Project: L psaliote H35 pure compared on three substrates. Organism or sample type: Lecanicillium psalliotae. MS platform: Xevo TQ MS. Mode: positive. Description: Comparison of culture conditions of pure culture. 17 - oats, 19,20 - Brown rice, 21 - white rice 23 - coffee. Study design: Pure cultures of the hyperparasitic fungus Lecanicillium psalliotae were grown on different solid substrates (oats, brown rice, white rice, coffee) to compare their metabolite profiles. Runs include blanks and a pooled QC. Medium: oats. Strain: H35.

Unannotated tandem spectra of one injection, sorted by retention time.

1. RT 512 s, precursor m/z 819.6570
133.093;16.9, 140.068;19.2, 149.133;22.0, 339.287;17.3, 351.087;15.7, 521.303;100.0,
522.296;24.6, 522.318;19.1, 539.312;70.6, 658.516;14.9, 817.559;21.1

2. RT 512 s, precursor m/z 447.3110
67.057;80.5, 135.084;58.5, 159.116;34.1, 175.148;63.4, 177.092;34.1, 186.147;58.5,
187.039;48.8, 189.096;36.6, 237.964;56.1, 245.158;46.3, 256.304;78.1, 285.215;87.8,
293.117;43.9, 319.307;100.0, 322.914;53.6, 326.204;43.9, 335.254;82.9, 337.258;41.4,
341.011;90.3, 351.231;34.1, 362.263;41.5, 364.926;75.6, 391.177;34.1, 391.265;82.9,
395.259;48.8, 408.266;36.6, 428.338;56.1, 429.185;36.6

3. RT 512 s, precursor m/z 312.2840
55.055;34.0, 71.089;19.6, 81.067;59.3, 85.100;15.4, 95.090;19.7, 131.085;15.4,
148.118;17.6, 149.131;14.3, 173.156;18.7, 189.054;16.5, 201.124;24.1, 203.105;18.7,
205.117;16.5, 213.118;14.3, 216.117;23.0, 224.159;15.4, 235.141;64.7, 239.235;16.5,
243.131;28.5, 256.205;23.0, 269.153;30.7, 270.057;21.9, 270.279;100.0, 271.280;40.3,
274.132;27.4, 283.236;36.2, 285.144;34.0, 297.218;24.0

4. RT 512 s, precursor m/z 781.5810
89.041;2.4, 163.038;2.0, 197.129;1.4, 297.219;2.1, 319.226;3.0, 344.170;1.4,
375.240;3.5, 376.249;2.5, 451.264;1.4, 491.368;2.0, 531.378;1.7, 577.383;2.4,
609.443;1.7, 629.446;1.4, 655.382;1.4, 655.443;2.9, 655.491;100.0, 655.659;1.6,
655.728;1.8, 656.470;6.1, 656.494;25.9, 656.540;1.7, 657.494;8.8, 657.521;2.4,
657.677;1.3, 716.434;2.1, 749.463;4.2, 751.701;2.7

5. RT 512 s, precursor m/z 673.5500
321.238;35.5, 375.250;100.0, 671.488;98.3

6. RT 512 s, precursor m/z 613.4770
333.193;27.3, 491.330;96.7, 595.436;100.0, 596.428;33.7

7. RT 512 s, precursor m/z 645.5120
333.205;45.1, 627.457;100.0

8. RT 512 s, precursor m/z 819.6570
231.165;10.3, 521.309;100.0, 522.299;17.8, 522.319;13.5, 539.316;71.3, 540.329;8.5,
626.448;12.3

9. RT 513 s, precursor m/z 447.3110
57.068;14.4, 95.083;16.8, 107.084;14.4, 121.099;13.6, 135.110;19.2, 149.093;12.0,
162.137;13.6, 180.122;15.2, 187.027;14.3, 187.037;52.0, 188.040;100.0, 189.171;14.4,
213.128;12.0, 277.188;14.4, 283.153;26.4, 303.226;15.2, 317.242;12.0, 324.206;17.6,
345.272;14.4, 401.338;13.6, 405.145;16.8, 409.283;19.2, 409.332;12.2, 409.351;14.7,
413.303;16.8, 419.358;22.4, 428.355;33.6, 432.331;17.6

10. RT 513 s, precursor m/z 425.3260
81.068;10.7, 133.100;14.0, 144.091;11.7, 145.105;18.0, 147.084;16.3, 147.114;13.7,
161.132;14.8, 175.112;34.6, 187.148;14.8, 199.148;20.4, 213.163;32.3, 215.108;16.3,
229.161;22.3, 239.177;15.5, 251.176;13.9, 253.199;11.9, 256.181;10.7, 269.221;12.1,
271.207;13.1, 293.224;22.9, 311.232;12.6, 329.249;13.4, 381.351;21.3, 385.184;11.9,
391.333;62.2, 392.340;14.3, 409.345;100.0, 410.350;48.8

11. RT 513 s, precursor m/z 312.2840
72.089;17.9, 79.054;23.6, 85.102;100.0, 95.089;19.8, 105.072;44.3, 133.099;19.8,
149.134;38.7, 151.075;15.1, 161.095;15.1, 185.100;15.1, 189.092;14.9, 200.161;16.0,
215.196;57.6, 219.207;19.8, 221.228;18.9, 231.142;36.8, 233.236;27.3, 235.094;17.0,
237.019;16.0, 238.149;15.1, 242.161;31.1, 252.187;17.9, 257.152;34.9, 269.182;32.1,
270.286;55.7, 288.189;15.1, 295.168;53.8, 295.251;17.0

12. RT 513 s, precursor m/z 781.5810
89.057;4.0, 163.040;6.0, 225.151;9.1, 272.155;2.2, 273.193;2.2, 296.066;2.5,
338.258;5.5, 355.068;3.0, 355.293;2.0, 375.253;4.3, 375.295;2.9, 445.234;2.2,
451.265;4.1, 501.354;3.6, 531.384;2.5, 582.372;3.0, 599.444;4.0, 655.487;100.0,
656.488;16.5, 656.514;21.5, 657.487;6.1, 657.514;3.9, 658.535;4.1, 665.943;3.9,
689.479;2.6, 725.344;4.1, 739.560;2.1, 747.620;2.4

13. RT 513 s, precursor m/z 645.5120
119.081;21.4, 133.098;18.3, 149.137;19.9, 171.104;28.8, 293.206;23.0, 294.218;21.4,
295.230;20.4, 319.227;25.4, 333.206;64.3, 337.235;27.4, 349.234;20.9, 351.238;26.4,
353.233;19.9, 367.252;18.4, 375.250;58.8, 376.256;22.4, 502.355;31.9, 533.382;25.4,
573.409;100.0, 574.406;19.9, 592.768;23.9, 613.441;34.4, 629.480;57.3

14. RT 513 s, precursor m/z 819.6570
521.310;100.0, 539.326;70.8, 540.324;21.4, 642.520;17.5

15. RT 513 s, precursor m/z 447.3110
81.068;21.2, 82.076;13.2, 119.082;10.3, 122.109;13.2, 150.144;12.1, 177.116;12.1,
187.029;100.0, 211.145;12.6, 225.155;10.3, 283.204;14.9, 303.222;14.9, 309.228;12.1,
311.263;12.6, 341.017;19.0, 350.311;31.6, 351.158;26.4, 353.258;19.0, 354.270;18.8,
369.318;20.7, 391.196;13.8, 406.333;23.0, 410.437;13.2, 426.376;10.9, 429.351;12.6,
430.097;19.0, 430.221;16.7, 431.357;28.2, 431.477;10.3

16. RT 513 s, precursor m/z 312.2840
97.104;18.8, 113.096;14.1, 123.119;16.8, 147.115;14.1, 158.157;18.1, 191.145;12.8,
192.092;12.8, 215.013;8.7, 254.051;17.5, 257.254;12.8, 259.178;18.1, 259.237;96.6,
269.115;44.3, 270.280;100.0, 270.994;12.1, 271.064;8.6, 271.160;17.5, 272.161;16.8,
295.130;16.1, 296.182;10.1, 299.177;8.6

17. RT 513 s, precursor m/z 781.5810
137.136;3.5, 147.121;4.7, 187.151;4.8, 203.106;4.0, 311.303;3.5, 320.234;3.7,
347.232;4.4, 370.054;4.0, 418.273;3.7, 454.363;3.4, 464.301;4.7, 503.380;3.4,
505.335;16.8, 509.390;5.6, 531.379;14.7, 558.392;5.1, 581.660;4.4, 655.490;100.0,
655.547;9.6, 656.499;57.2, 656.681;4.5, 657.484;7.6, 657.511;4.9, 665.448;5.8,
676.478;3.8, 714.386;3.4, 749.476;6.6, 751.477;4.1

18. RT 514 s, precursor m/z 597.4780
216.127;11.5, 237.171;11.1, 280.237;7.4, 299.178;11.2, 299.203;34.3, 301.206;28.9,
301.219;17.3, 303.228;11.7, 317.208;100.0, 317.223;25.1, 318.211;57.1, 319.218;62.4,
319.232;22.4, 320.229;16.9, 320.265;7.6, 485.321;7.2, 509.485;7.9, 555.361;9.5,
568.541;9.5, 574.206;7.2, 579.435;81.6, 580.435;21.4

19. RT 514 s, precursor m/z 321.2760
69.072;9.7, 81.069;6.0, 83.085;9.9, 109.102;4.2, 117.069;6.4, 123.118;5.6,
135.121;11.0, 137.143;4.1, 149.135;5.0, 151.154;7.4, 181.158;5.6, 193.188;4.6,
219.203;11.0, 221.234;5.7, 237.224;8.4, 239.248;6.1, 247.059;5.4, 263.263;4.5,
265.020;6.1, 279.094;4.4, 280.094;5.4, 281.053;100.0, 282.047;36.6, 282.283;12.5,
283.049;14.4, 283.274;7.4, 303.301;56.2, 304.308;18.4

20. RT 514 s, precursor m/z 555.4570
121.103;21.9, 135.116;23.8, 173.136;80.0, 175.152;24.5, 189.166;24.5, 215.170;22.9,
227.182;21.2, 239.178;28.9, 257.191;31.1, 259.203;20.8, 262.254;28.2, 265.193;34.2,
285.188;23.4, 293.124;25.2, 301.219;30.4, 321.236;22.5, 327.209;19.4, 407.300;29.9,
409.311;18.7, 415.361;27.8, 425.339;24.0, 457.295;35.5, 513.308;71.6, 515.360;41.4,
519.416;52.9, 520.417;47.9, 537.401;47.4, 537.433;100.0

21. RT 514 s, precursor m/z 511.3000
145.106;11.2, 184.168;13.0, 199.146;17.9, 239.143;8.9, 249.126;6.0, 253.151;9.7,
262.225;8.9, 326.306;8.6, 376.105;7.1, 401.223;27.1, 402.229;25.0, 448.329;7.1,
457.287;100.0, 457.314;31.6, 458.266;6.6, 458.287;36.3, 459.275;6.0, 468.349;18.2,
469.310;6.0, 469.352;72.6, 470.313;6.7, 470.371;18.6, 471.311;5.7, 471.340;17.2,
474.379;14.4, 493.340;6.7, 494.489;6.3, 511.301;39.3

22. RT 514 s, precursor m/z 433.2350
121.103;2.9, 141.089;2.5, 155.076;3.5, 169.100;2.1, 176.113;2.2, 178.129;3.3,
189.134;3.5, 210.186;1.7, 253.200;3.6, 265.064;23.0, 266.066;2.2, 313.157;2.0,
321.126;56.4, 322.126;3.1, 322.142;4.7, 323.131;4.3, 327.964;3.1, 328.953;2.6,
361.261;11.1, 377.188;100.0, 377.264;6.8, 377.295;2.0, 378.196;27.6, 379.189;3.6,
379.268;5.4, 393.311;2.2, 394.202;2.1, 433.237;3.6

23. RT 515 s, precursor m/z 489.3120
109.102;1.5, 147.120;1.3, 149.099;2.0, 183.115;1.4, 259.212;1.8, 263.240;2.7,
265.061;9.6, 265.219;1.5, 321.127;31.7, 322.126;6.4, 377.188;100.0, 378.190;18.5,
379.200;1.9, 379.293;2.5, 399.322;4.0, 400.318;1.0, 417.343;1.5, 419.380;1.0,
432.228;1.5, 433.252;31.5, 434.259;9.0, 448.333;1.3, 473.362;9.1, 474.371;2.6,
489.314;5.8

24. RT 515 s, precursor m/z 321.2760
81.065;2.7, 95.081;9.8, 109.107;3.8, 119.088;4.4, 121.108;7.4, 125.093;3.8,
135.113;3.9, 155.133;7.6, 166.012;7.9, 177.167;4.6, 199.107;2.7, 223.200;3.4,
263.262;2.4, 265.019;3.0, 265.063;8.9, 266.996;6.7, 268.066;2.7, 279.109;3.1,
281.053;100.0, 282.049;33.3, 282.810;7.9, 283.055;7.4, 283.272;2.3, 287.299;3.6,
289.171;3.7, 303.305;21.4, 304.316;2.9, 305.314;2.7

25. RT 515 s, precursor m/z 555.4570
145.102;56.8, 157.104;27.2, 161.134;24.7, 173.132;17.0, 177.125;18.6, 240.181;17.4,
262.246;16.2, 277.215;39.8, 305.250;23.7, 323.232;19.9, 352.279;25.1, 357.282;20.3,
359.284;18.1, 371.306;17.0, 405.299;15.0, 415.360;17.8, 427.247;17.0, 446.364;22.3,
447.378;16.2, 457.285;27.6, 461.355;76.0, 513.309;25.5, 519.417;100.0, 520.415;17.8,
521.436;40.5, 537.424;74.3, 539.446;36.5, 540.439;16.2

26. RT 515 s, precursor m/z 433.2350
96.089;4.1, 131.078;10.3, 168.147;7.5, 177.162;3.7, 185.099;4.6, 197.019;3.9,
209.129;9.2, 217.126;5.9, 265.046;4.8, 265.063;17.2, 266.068;6.4, 269.063;3.9,
278.251;3.7, 281.235;3.7, 321.123;62.3, 321.332;5.0, 337.244;12.7, 346.207;3.9,
352.113;4.4, 361.306;24.4, 377.187;100.0, 377.258;41.3, 378.187;9.4, 378.203;5.8,
379.277;21.5, 391.146;6.4, 394.308;4.2, 415.041;7.5

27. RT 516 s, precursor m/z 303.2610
95.079;12.3, 107.089;11.3, 111.082;14.9, 121.111;16.3, 146.111;14.3, 147.128;8.9,
150.138;9.5, 154.128;94.0, 159.110;11.3, 169.068;10.1, 177.160;19.1, 191.171;15.7,
218.192;16.3, 219.217;21.1, 235.242;23.2, 257.146;50.4, 263.182;32.0, 263.238;12.9,
265.066;100.0

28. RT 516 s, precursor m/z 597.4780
195.099;12.9, 299.201;44.5, 301.216;9.8, 303.233;15.2, 317.208;100.0, 318.191;9.3,
318.209;53.4, 319.217;10.1, 319.247;8.6, 320.230;7.8, 579.438;40.3, 580.443;20.3

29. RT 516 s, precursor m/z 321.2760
67.055;4.5, 101.057;4.0, 109.105;4.3, 111.118;4.5, 133.106;8.3, 135.124;4.7,
142.089;4.7, 143.117;6.5, 153.132;3.6, 186.096;4.2, 187.155;9.2, 213.125;27.6,
213.897;6.3, 215.889;4.4, 219.208;3.6, 227.177;4.3, 265.064;6.5, 267.124;3.8,
277.218;7.2, 279.081;16.1, 280.097;4.3, 281.050;100.0, 282.052;13.7, 282.282;5.2,
283.044;9.5, 283.062;12.4, 303.317;33.4, 304.306;6.3

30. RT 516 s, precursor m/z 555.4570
67.051;58.6, 81.071;58.6, 105.072;91.0, 149.129;60.2, 161.135;70.2, 173.128;47.8,
173.139;69.4, 175.153;36.9, 199.139;43.2, 207.139;45.0, 241.193;46.8, 277.218;59.4,
279.227;66.6, 280.234;43.2, 303.237;67.6, 345.275;40.5, 366.300;73.8, 371.227;40.5,
399.232;38.7, 435.339;41.4, 441.252;43.2, 445.335;55.8, 461.368;42.3, 489.322;60.3,
515.351;57.5, 521.440;100.0, 539.451;87.4, 540.456;58.6

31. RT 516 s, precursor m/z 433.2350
202.884;14.7, 202.896;42.2, 212.823;16.5, 238.915;12.4, 258.829;100.0, 261.824;16.7,
263.835;13.2, 265.066;11.5, 278.885;12.1, 283.311;16.3, 302.821;89.5, 303.818;16.5,
313.171;10.7, 317.067;13.3, 320.208;16.3, 321.128;29.5, 347.817;13.9, 349.820;14.3,
350.188;17.7, 350.808;14.8, 350.876;17.3, 351.254;11.8, 351.793;12.5, 351.808;14.0,
352.878;16.3, 369.191;10.8, 377.189;38.3, 392.809;27.8

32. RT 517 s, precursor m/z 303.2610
128.876;11.5, 131.877;10.4, 133.874;5.5, 144.869;7.6, 160.865;7.9, 172.862;34.0,
173.865;8.4, 175.871;8.6, 175.913;6.9, 176.913;9.7, 178.918;8.9, 180.898;12.3,
182.902;13.6, 201.068;21.1, 201.889;6.5, 219.860;18.8, 219.869;7.1, 220.864;9.6,
220.902;6.7, 220.914;5.4, 221.857;11.0, 222.860;12.8, 224.864;5.6, 242.108;100.0,
243.098;5.7, 243.111;24.9, 251.113;16.5, 265.060;9.0

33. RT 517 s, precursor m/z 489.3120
234.184;3.2, 244.812;4.7, 246.807;10.8, 257.058;3.2, 272.808;10.0, 274.803;67.9,
275.806;7.0, 276.805;5.6, 290.795;6.4, 316.794;23.3, 318.794;100.0, 319.788;3.6,
319.805;9.8, 320.798;12.2, 350.895;4.4, 361.793;7.0, 363.790;11.3, 365.146;3.2,
365.786;4.0, 377.191;5.0, 399.326;3.8, 406.313;3.7, 406.794;5.6, 408.787;21.2,
410.789;5.1, 448.175;6.3, 473.357;9.5, 474.363;4.2

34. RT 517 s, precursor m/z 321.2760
148.913;11.1, 157.878;16.9, 157.904;12.5, 161.917;34.4, 164.909;15.3, 171.904;14.2,
192.902;80.1, 193.062;15.0, 193.907;23.3, 194.888;13.4, 194.898;13.3, 194.916;39.7,
196.866;11.1, 197.866;11.8, 199.896;12.6, 201.864;59.7, 210.913;38.0, 233.901;18.9,
233.914;22.0, 238.828;33.5, 238.906;100.0, 239.916;12.2, 240.832;36.6, 240.900;16.6,
242.880;14.2, 277.096;13.2, 281.055;51.9, 282.057;13.5

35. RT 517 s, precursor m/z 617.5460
81.071;39.1, 133.083;41.7, 139.033;66.7, 145.026;56.6, 152.058;40.1, 161.045;82.8,
177.055;100.0, 185.011;66.7, 205.075;43.7, 214.917;42.7, 218.067;40.1, 230.887;97.4,
295.072;65.0, 313.265;47.4, 337.273;49.0, 370.067;80.2, 373.768;44.3, 398.954;52.1,
449.678;46.4, 449.880;43.7, 453.784;45.3, 469.772;53.6, 471.167;43.2, 490.763;48.9,
492.424;40.1, 525.997;47.9, 574.290;41.7, 583.589;50.5

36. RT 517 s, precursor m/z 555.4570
84.961;46.2, 129.039;50.3, 131.059;49.2, 139.032;48.6, 162.036;43.3, 169.085;62.0,
173.060;60.3, 202.053;52.1, 206.073;47.4, 277.809;65.2, 284.146;49.8, 300.877;74.3,
322.845;44.5, 347.762;48.0, 354.270;47.2, 357.399;41.5, 368.260;41.0, 382.784;64.0,
393.262;41.5, 396.790;39.2, 426.803;45.7, 453.786;41.5, 454.745;45.3, 455.759;64.0,
460.157;73.1, 503.024;38.6, 515.333;100.0, 531.702;52.1

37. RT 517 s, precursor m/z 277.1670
144.918;19.8, 146.912;15.6, 149.951;9.4, 157.894;14.6, 160.914;8.9, 173.869;8.2,
174.907;12.2, 175.918;10.1, 176.967;12.2, 178.953;10.4, 188.906;100.0, 189.905;17.2,
189.914;10.7, 191.903;14.3, 195.921;12.2, 196.900;17.2, 198.928;9.1, 198.942;10.1,
201.050;49.7, 204.926;9.3, 206.920;23.7, 207.917;15.1, 208.916;13.8, 234.911;38.9,
234.930;9.3, 235.162;9.7, 235.917;10.4, 236.910;8.3

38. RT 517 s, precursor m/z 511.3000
185.082;41.3, 293.777;21.9, 318.793;35.7, 319.793;18.4, 336.800;19.4, 344.854;28.5,
351.129;32.2, 352.766;23.4, 364.851;18.9, 365.282;20.3, 367.801;20.3, 371.798;27.4,
378.223;18.9, 388.705;33.8, 388.848;100.0, 398.748;39.7, 399.392;24.8, 417.268;29.3,
422.808;19.2, 424.758;21.5, 424.789;21.9, 424.816;39.1, 429.274;19.2, 431.174;23.5,
449.071;42.4, 453.775;30.7, 455.089;20.0, 507.560;19.4

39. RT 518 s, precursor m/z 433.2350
250.939;20.7, 258.830;100.0, 276.885;52.8, 278.879;26.8, 281.000;29.2, 289.789;26.3,
302.821;95.2, 302.835;40.0, 303.209;20.0, 303.830;20.0, 305.196;22.5, 305.832;38.1,
306.836;24.2, 307.839;23.8, 311.160;31.8, 318.831;28.0, 350.874;57.4, 350.894;75.2,
351.205;63.1, 352.218;42.7, 352.886;48.9, 353.189;24.5, 353.228;62.8, 355.256;26.4,
359.360;21.9, 392.811;32.2, 392.842;32.7, 396.270;28.0

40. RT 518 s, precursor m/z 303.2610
128.873;27.0, 129.876;11.2, 144.867;10.9, 170.866;5.2, 172.863;100.0, 173.867;18.3,
174.867;4.5, 174.881;13.5, 177.864;6.7, 182.903;6.5, 188.905;11.3, 190.874;21.7,
201.886;6.0, 204.950;14.5, 206.916;4.5, 213.892;5.6, 216.861;4.6, 217.861;8.7,
218.891;4.5, 219.864;12.2, 221.856;7.9, 221.880;4.3, 222.959;5.5, 234.945;4.3,
241.866;9.4, 242.109;8.8, 262.855;9.8, 262.878;4.2

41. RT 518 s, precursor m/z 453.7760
76.891;65.2, 132.984;100.0, 185.024;80.9, 289.278;93.9, 291.834;70.5, 296.750;65.2,
297.296;76.5, 322.894;77.2, 330.796;65.2, 332.836;88.7, 334.302;94.6, 334.833;68.0,
335.301;78.7, 346.282;76.5, 350.888;86.1, 363.801;85.2, 413.266;99.1

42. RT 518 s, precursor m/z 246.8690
124.091;3.3, 133.926;8.9, 144.915;23.3, 160.911;8.8, 160.962;8.0, 161.918;5.9,
164.904;3.2, 164.967;2.0, 178.923;1.7, 185.931;2.5, 186.912;1.8, 187.912;2.5,
188.907;100.0, 188.985;1.9, 189.905;1.8, 191.018;1.9, 204.919;3.2, 204.950;14.8,
205.911;9.5, 205.941;2.9, 206.006;2.0, 206.917;52.6, 206.967;2.0, 208.920;2.0,
209.991;2.5, 217.861;5.3, 222.960;2.9, 229.934;2.3

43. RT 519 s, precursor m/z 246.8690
55.935;1.3, 100.925;1.5, 132.961;1.6, 133.922;3.1, 142.920;1.7, 144.918;17.4,
150.905;1.5, 160.912;5.7, 160.956;1.2, 161.917;6.7, 164.905;2.0, 174.884;1.5,
186.908;2.0, 186.918;2.4, 187.910;4.0, 188.907;100.0, 189.029;3.1, 189.046;1.7,
189.905;1.4, 204.922;1.4, 204.951;3.0, 205.911;10.5, 205.923;3.7, 206.916;28.6,
207.918;2.3, 208.914;1.8, 224.936;2.0, 225.929;1.3

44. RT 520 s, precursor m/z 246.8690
116.920;1.6, 117.044;3.2, 133.923;3.2, 140.954;1.8, 144.917;19.7, 160.911;12.7,
160.960;4.7, 161.911;2.2, 164.897;1.5, 164.912;3.6, 173.986;2.8, 183.033;1.5,
185.829;2.6, 186.915;9.1, 188.907;100.0, 189.909;1.8, 189.920;2.5, 204.923;2.0,
204.950;4.5, 205.899;2.7, 205.913;7.2, 206.918;50.5, 207.225;2.5, 207.920;3.1,
208.975;1.8, 209.011;1.6, 209.919;1.9, 224.929;2.3

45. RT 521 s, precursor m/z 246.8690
96.962;2.1, 133.924;4.3, 144.919;20.3, 151.939;1.8, 154.916;2.1, 158.962;2.0,
160.909;6.4, 160.959;1.7, 161.918;6.9, 163.993;1.9, 164.018;1.6, 164.905;1.6,
165.862;2.6, 178.922;2.9, 186.917;2.5, 187.905;2.0, 188.907;100.0, 189.906;6.6,
189.949;1.8, 190.898;2.7, 204.922;1.9, 204.948;4.2, 205.905;5.9, 206.002;2.3,
206.918;49.2, 207.923;3.6, 223.916;1.9, 229.933;3.0

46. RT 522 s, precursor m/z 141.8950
53.076;1.4, 60.988;12.4, 71.950;2.2, 79.001;3.8, 97.108;2.0, 100.028;2.6,
102.014;100.0, 102.065;2.1, 103.017;2.8, 103.956;26.5, 120.025;7.6, 133.122;1.8

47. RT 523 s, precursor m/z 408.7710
135.118;5.4, 151.070;8.7, 191.103;4.2, 201.072;5.8, 203.101;5.6, 203.112;11.1,
225.070;4.2, 233.094;4.8, 241.098;4.5, 279.811;7.7, 281.205;6.8, 303.187;18.0,
304.212;4.9, 320.895;5.7, 324.812;4.5, 324.894;9.4, 325.194;9.2, 325.811;11.3,
326.196;4.3, 326.240;8.2, 327.212;100.0, 328.218;18.0, 345.217;19.9, 368.227;39.8,
368.240;87.6, 369.231;33.2, 369.797;4.4, 386.243;4.1

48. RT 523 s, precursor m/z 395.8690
147.115;27.1, 232.892;19.3, 261.864;30.9, 264.818;35.5, 268.908;20.1, 271.072;22.8,
271.793;17.8, 285.252;19.7, 289.759;25.1, 291.351;36.7, 296.904;26.3, 297.276;20.7,
299.825;31.2, 311.849;79.3, 314.292;20.5, 316.851;43.2, 317.171;18.2, 319.856;22.3,
346.786;20.9, 350.204;18.2, 354.224;37.1, 355.233;31.8, 356.898;19.7, 356.976;18.2,
357.193;21.2, 357.848;100.0, 373.683;20.5, 394.295;29.0

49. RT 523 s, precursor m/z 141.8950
60.988;14.5, 78.992;1.1, 100.958;3.1, 102.013;100.0, 103.013;1.5, 103.956;28.2,
104.083;1.6, 104.963;1.1, 120.025;3.0

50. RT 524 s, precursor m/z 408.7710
144.088;7.2, 151.077;6.5, 215.082;4.1, 235.826;3.7, 254.850;3.5, 256.128;3.3,
260.823;3.5, 262.853;4.3, 277.889;3.2, 279.799;3.0, 282.802;3.7, 283.304;3.0,
292.820;3.8, 303.198;9.3, 310.153;3.3, 324.800;4.8, 325.194;8.7, 326.167;3.9,
326.810;5.3, 327.211;76.0, 328.205;8.2, 328.231;3.2, 334.828;3.0, 345.218;13.3,
351.218;3.0, 367.207;4.4, 368.236;100.0, 369.242;20.9

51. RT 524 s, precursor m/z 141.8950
60.987;14.0, 102.013;100.0, 102.136;2.3, 103.017;2.1, 103.954;12.3, 103.962;8.4,
120.023;7.9
